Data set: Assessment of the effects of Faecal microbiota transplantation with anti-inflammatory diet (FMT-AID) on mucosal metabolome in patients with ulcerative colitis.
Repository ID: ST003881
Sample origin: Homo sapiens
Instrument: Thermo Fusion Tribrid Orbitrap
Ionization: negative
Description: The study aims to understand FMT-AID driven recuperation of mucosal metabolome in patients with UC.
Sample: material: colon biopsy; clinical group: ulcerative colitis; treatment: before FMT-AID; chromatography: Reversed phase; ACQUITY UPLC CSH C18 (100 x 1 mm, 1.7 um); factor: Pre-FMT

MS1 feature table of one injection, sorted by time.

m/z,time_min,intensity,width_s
312.0025,4.33,4.8e4,14
272.1254,4.33,3.7e4,9
446.1420,4.33,2.9e4,7
462.2208,4.33,2.7e4,18
261.0553,4.33,2.7e4,7
138.9874,4.33,2.7e4,133
542.0606,4.33,2.6e4,11
299.0684,4.33,2.5e4,7
214.0487,4.33,2.4e4,270
430.0046,4.33,2.3e4,14
329.1833,4.33,2.1e4,9
318.0100,4.33,2.1e4,11
422.9873,4.33,1.9e4,14
460.2415,4.33,1.9e4,16
753.2814,4.33,1.7e4,12
216.0514,4.33,1.7e4,25
265.0044,4.33,1.7e4,13
357.1782,4.33,1.3e4,23
161.0026,4.33,1.3e4,34
192.0527,4.33,1.3e4,9
114.0559,4.33,1.2e4,133
161.0819,4.33,1.1e4,7
306.9989,4.33,1.1e4,11
627.1226,4.33,1.0e4,41
355.1625,4.33,8.7e3,14
354.9998,4.36,8.8e4,14
362.0173,4.36,8.3e4,14
616.0913,4.36,5.7e4,11
431.0761,4.36,5.3e4,11
712.2207,4.36,4.9e4,7
263.9971,4.36,4.8e4,11
360.0717,4.36,4.6e4,18
351.0560,4.36,4.6e4,12
213.1245,4.36,4.5e4,18
217.1194,4.36,4.2e4,20
445.1199,4.36,4.1e4,11
246.9943,4.36,2.7e4,11
368.0341,4.36,2.7e4,11
564.1934,4.36,2.6e4,7
205.0354,4.36,2.5e4,84
267.0964,4.36,2.3e4,11
220.0072,4.36,2.2e4,11
547.1413,4.36,2.2e4,7
433.0715,4.36,2.0e4,7
278.0522,4.36,2.0e4,11
427.2313,4.36,1.9e4,14
661.1348,4.36,1.7e4,7
496.0553,4.36,1.6e4,11
481.0907,4.36,1.6e4,9
316.1516,4.36,1.6e4,16
471.2210,4.36,1.6e4,16
423.9879,4.36,1.5e4,13
249.0494,4.36,1.5e4,11
384.1891,4.36,1.4e4,14
141.0192,4.36,1.3e4,370
309.0049,4.36,1.1e4,7
390.9815,4.36,1.0e4,43
353.0205,4.36,1.0e4,9
159.0298,4.36,9.8e3,128
419.1202,4.36,9.4e3,7
389.1681,4.36,8.6e3,20
428.0678,4.39,1.2e5,11
300.0467,4.39,7.8e4,11
91.0128,4.39,4.8e4,30
173.0091,4.39,4.4e4,36
337.0445,4.39,4.3e4,46
310.0022,4.39,3.7e4,14
294.1131,4.39,3.7e4,11
351.0053,4.39,3.1e4,11
270.1461,4.39,2.7e4,18
244.1304,4.39,2.3e4,20
147.0450,4.39,2.0e4,12
413.1033,4.39,1.9e4,7
584.3052,4.39,1.8e4,11
542.2584,4.39,1.7e4,13
472.0781,4.39,1.6e4,9
341.1832,4.39,1.4e4,20
284.0658,4.39,1.3e4,7
480.0299,4.39,1.3e4,7
416.2154,4.39,9.3e3,13
346.1874,4.39,8.5e3,7
237.9166,4.39,7.6e3,21
426.0690,4.42,5.8e4,13
300.1818,4.42,3.9e4,11
314.1360,4.42,1.9e4,9
313.9980,4.42,1.7e4,14
89.0151,4.42,1.4e4,112
85.0293,4.42,1.2e4,125
383.2415,4.42,9.2e3,16
639.1187,4.45,7.8e4,7
296.1002,4.45,6.9e4,9
609.1081,4.45,6.8e4,11
655.1137,4.45,5.6e4,11
497.1020,4.45,4.6e4,14
65.2362,4.45,3.8e4,9
235.0725,4.45,3.3e4,9
404.9823,4.45,2.1e4,14
418.1947,4.45,2.0e4,16
561.1692,4.45,1.5e4,9
399.1511,4.45,1.4e4,12
355.1990,4.45,1.1e4,16
368.1691,4.45,8.5e3,7
410.2047,4.45,7.9e3,14
158.0458,4.48,2.3e4,46
136.0403,4.48,1.1e4,451
438.5668,4.48,1.1e4,16
116.9309,4.48,9.3e3,80
202.0722,4.48,8.5e3,12
405.0360,4.51,1.0e5,7
366.1308,4.51,8.5e4,9
422.0262,4.51,6.4e4,7
409.1368,4.51,3.3e4,13
395.0071,4.51,3.0e4,7
418.0135,4.51,2.5e4,7
426.1996,4.51,1.8e4,18
179.9362,4.51,1.5e4,142
381.1894,4.51,1.3e4,13
209.9269,4.51,1.3e4,187
310.1774,4.51,1.2e4,13
248.9001,4.51,1.1e4,80
339.1675,4.51,9.4e3,13
142.9289,4.51,9.0e3,52
659.1474,4.54,6.8e4,12
388.0653,4.54,3.9e4,240
633.0870,4.54,3.1e4,52
248.0236,4.54,3.1e4,9
258.0055,4.54,3.1e4,20
470.2259,4.54,3.0e4,14
302.1182,4.54,2.7e4,12
402.1996,4.54,2.6e4,32
414.2724,4.54,2.4e4,18
219.0776,4.54,2.3e4,11
440.2882,4.54,2.2e4,14
300.1567,4.54,1.8e4,18
369.1782,4.54,1.3e4,16
316.0398,4.54,1.3e4,68
322.0604,4.54,1.2e4,61
460.1076,4.54,1.1e4,39
258.9161,4.54,1.0e4,52
197.9024,4.54,1.0e4,50
225.1133,4.54,7.5e3,14
285.9087,4.57,9.8e4,181
112.0402,4.57,6.8e4,29
626.2432,4.57,6.6e4,11
294.0846,4.57,4.6e4,7
241.0831,4.57,4.4e4,9
304.0788,4.57,4.3e4,11
277.0598,4.57,4.1e4,11
673.0795,4.57,3.4e4,46
301.1519,4.57,2.5e4,12
274.9957,4.57,2.2e4,21
281.0893,4.57,2.2e4,9
284.1618,4.57,2.1e4,12
352.1151,4.57,2.0e4,11
196.9854,4.57,2.0e4,18
327.1675,4.57,1.8e4,22
278.1149,4.57,1.7e4,7
615.3112,4.57,1.1e4,9
89.0338,4.57,1.1e4,18
352.8538,4.57,1.1e4,125
154.9749,4.57,1.0e4,12
359.1575,4.57,9.6e3,9
208.9331,4.57,8.9e3,16
227.8944,4.57,8.4e3,36
72.3441,4.57,6.9e3,20
297.0842,4.60,4.5e4,9
231.0446,4.60,2.3e4,7
225.8974,4.60,2.3e4,165
752.3591,4.60,1.6e4,9
314.0745,4.60,1.6e4,11
241.8826,4.60,1.3e4,57
287.0555,4.60,1.3e4,11
167.0349,4.60,1.2e4,12
459.2211,4.60,1.1e4,12
144.1029,4.60,1.1e4,7
322.8870,4.60,1.0e4,46
221.0820,4.60,7.7e3,28
112.9877,4.60,7.6e3,9
353.1833,4.63,4.4e4,14
205.0718,4.63,3.4e4,444
271.0760,4.63,3.0e4,9
369.1306,4.63,1.7e4,9
293.1145,4.63,1.5e4,7
188.0928,4.63,8.8e3,21
240.9030,4.63,7.6e3,37
447.1922,4.66,3.8e4,9
489.2317,4.66,2.6e4,12
328.1517,4.66,2.2e4,7
326.1247,4.66,1.9e4,11
342.1672,4.66,1.9e4,11
244.0287,4.66,1.6e4,14
262.0393,4.66,1.4e4,9
241.8922,4.66,7.2e3,20
809.3806,4.69,7.0e4,11
201.1245,4.69,6.9e4,16
299.0635,4.69,3.3e4,9
90.9950,4.69,3.1e4,7
320.0519,4.69,2.5e4,69
448.1840,4.69,2.3e4,11
663.1300,4.69,2.0e4,9
447.2099,4.69,1.6e4,20
258.1461,4.69,1.5e4,21
312.1204,4.69,1.5e4,7
293.0757,4.69,1.2e4,7
328.9039,4.69,1.1e4,48
389.1681,4.69,1.1e4,9
633.1190,4.69,1.0e4,9
161.0818,4.69,9.5e3,9
346.1621,4.69,7.1e3,23
187.1088,4.72,5.1e4,18
90.9946,4.72,3.9e4,12
91.0134,4.72,3.5e4,14
314.1724,4.72,3.2e4,16
282.1097,4.72,1.9e4,7
279.1352,4.72,1.8e4,11
186.9295,4.72,1.5e4,187
261.8511,4.72,1.3e4,60
226.0697,4.72,1.2e4,7
226.9276,4.72,1.0e4,80
205.9327,4.72,9.1e3,46
199.0976,4.72,7.9e3,37
112.0039,4.72,7.6e3,14
449.5882,4.75,7.6e4,18
331.0914,4.75,2.5e4,7
353.8962,4.75,2.1e4,53
360.1237,4.75,2.0e4,9
472.3143,4.75,1.9e4,12
365.8839,4.75,1.9e4,55
423.0019,4.75,1.4e4,52
302.1723,4.75,1.2e4,18
284.0891,4.75,1.1e4,7
233.9470,4.75,1.1e4,139
446.2260,4.75,1.1e4,14
359.1939,4.75,1.0e4,9
373.1730,4.75,9.7e3,53
449.0970,4.75,8.3e3,18
232.9446,4.75,8.1e3,21
353.1469,4.78,4.4e4,9
380.1465,4.78,4.2e4,12
278.1069,4.78,3.2e4,7
249.0631,4.78,2.1e4,9
187.0612,4.78,1.7e4,12
586.2844,4.78,1.2e4,11
588.0754,4.78,8.3e3,36
289.9369,4.78,6.9e3,39
651.3001,4.81,6.8e4,9
245.0967,4.81,3.7e4,14
334.1410,4.81,3.6e4,11
531.3150,4.81,3.5e4,12
473.2368,4.81,3.4e4,18
221.0932,4.81,2.8e4,11
640.1028,4.81,2.3e4,21
156.0665,4.81,2.2e4,354
355.1625,4.81,1.8e4,9
196.9855,4.81,1.7e4,11
499.2525,4.81,1.3e4,11
653.1028,4.81,1.3e4,44
444.2467,4.81,1.3e4,9
403.1836,4.81,1.1e4,21
460.2052,4.81,1.1e4,12
182.0458,4.81,9.5e3,27
237.9304,4.81,8.7e3,85
173.1183,4.81,6.8e3,16
374.1571,4.84,3.3e4,7
300.1818,4.84,2.6e4,9
368.1693,4.84,2.5e4,7
343.1624,4.84,2.3e4,7
251.1138,4.84,1.9e4,9
513.3408,4.84,1.6e4,11
374.1394,4.84,1.5e4,9
170.0458,4.84,1.5e4,311
304.1517,4.84,1.5e4,12
391.1626,4.84,1.1e4,9
272.1618,4.84,1.0e4,16
490.8175,4.84,9.4e3,44
398.2048,4.84,9.1e3,21
166.0590,4.84,8.7e3,53
139.0035,4.84,8.6e3,18
175.0611,4.84,7.5e3,11
380.0156,4.84,7.0e3,11
259.1301,4.87,1.0e5,11
454.2309,4.87,6.1e4,11
376.0666,4.87,4.1e4,57
146.9232,4.87,2.9e4,34
601.1419,4.87,1.5e4,12
275.9188,4.87,1.4e4,52
596.1266,4.87,1.2e4,20
163.9413,4.87,9.0e3,9
103.0035,4.87,6.9e3,23
169.0506,4.87,6.8e3,28
277.1195,4.90,8.9e4,9
245.1144,4.90,6.2e4,11
345.1781,4.90,5.4e4,12
404.0155,4.90,3.8e4,7
440.2154,4.90,3.2e4,16
359.1574,4.90,2.9e4,12
227.1038,4.90,2.6e4,9
598.2613,4.90,1.7e4,7
364.1517,4.90,1.7e4,11
412.2204,4.90,1.7e4,12
153.0193,4.90,1.5e4,153
300.1567,4.90,1.5e4,20
302.1360,4.90,1.5e4,7
345.1069,4.90,1.4e4,9
360.1778,4.90,1.3e4,14
414.1996,4.90,1.0e4,9
506.2005,4.90,9.1e3,7
118.0508,4.90,8.9e3,34
88.0119,4.90,7.8e3,44
457.5857,4.93,9.4e4,39
318.0288,4.93,6.9e4,9
281.0992,4.93,5.3e4,9
254.0802,4.93,4.9e4,9
469.2418,4.93,4.9e4,12
495.0864,4.93,4.9e4,27
385.1731,4.93,3.3e4,11
464.2504,4.93,3.3e4,9
354.0784,4.93,2.4e4,7
348.0616,4.93,2.3e4,7
449.1792,4.93,2.0e4,7
444.1181,4.93,1.8e4,7
221.1031,4.93,1.6e4,7
317.0205,4.93,1.5e4,7
303.0812,4.93,1.5e4,7
462.2361,4.93,1.4e4,9
219.0776,4.93,1.2e4,14
329.1833,4.93,9.9e3,14
87.0450,4.93,9.3e3,9
708.3216,4.96,4.5e4,9
88.0402,4.96,3.0e4,11
550.0915,4.96,2.2e4,53
773.3805,4.96,2.0e4,9
205.9359,4.96,1.3e4,141
291.8838,4.96,1.1e4,153
602.3525,4.96,9.4e3,11
446.5739,4.96,8.1e3,20
248.0777,4.96,7.9e3,20
465.0853,4.96,7.2e3,28
90.9940,4.99,4.3e4,21
513.1953,4.99,3.1e4,9
246.8866,4.99,2.1e4,85
275.0887,4.99,2.1e4,7
570.2896,4.99,2.0e4,9
342.1495,4.99,1.8e4,23
244.1304,4.99,1.3e4,12
301.1519,4.99,1.2e4,11
208.9344,4.99,1.0e4,25
186.0230,4.99,9.8e3,14
171.9469,4.99,9.7e3,78
168.0665,4.99,9.1e3,9
417.1240,4.99,8.7e3,9
387.2252,5.02,5.2e4,9
392.1466,5.02,4.8e4,7
332.1465,5.02,3.4e4,11
562.1197,5.02,1.4e4,7
246.9681,5.02,1.4e4,112
375.8781,5.02,1.1e4,48
374.1721,5.02,1.1e4,30
236.9266,5.02,9.3e3,48
496.0901,5.02,9.1e3,18
303.9137,5.05,3.4e4,173
314.1723,5.05,3.3e4,9
430.2309,5.05,1.3e4,12
194.9898,5.05,1.2e4,153
89.0259,5.05,1.2e4,62
238.9969,5.05,1.2e4,48
104.0207,5.05,8.8e3,66
259.9338,5.05,7.7e3,20
167.0349,5.05,7.2e3,18
657.3219,5.08,5.6e4,9
91.0053,5.08,4.7e4,14
424.2205,5.08,3.1e4,11
749.3822,5.08,2.7e4,9
274.1411,5.08,1.3e4,11
401.2045,5.08,1.1e4,14
211.9181,5.08,7.9e3,30
116.9315,5.08,7.6e3,11
208.9346,5.08,7.6e3,21
549.0879,5.11,1.2e5,53
438.0746,5.11,7.3e4,43
154.0508,5.11,5.7e4,11
779.3588,5.11,4.7e4,9
314.1360,5.11,3.4e4,9
371.1938,5.11,2.5e4,12
627.1340,5.11,1.9e4,41
466.2309,5.11,1.8e4,9
498.2684,5.11,1.7e4,7
289.8856,5.11,1.7e4,50
541.2631,5.11,1.6e4,7
341.1833,5.11,1.4e4,14
231.0447,5.11,1.3e4,7
92.0076,5.11,1.2e4,446
99.0450,5.11,1.2e4,339
141.0556,5.11,1.2e4,436
359.8712,5.11,9.7e3,30
193.9519,5.11,7.8e3,23
322.1410,5.14,3.9e4,12
232.0286,5.14,3.1e4,9
304.5262,5.14,3.0e4,110
257.9138,5.14,2.6e4,57
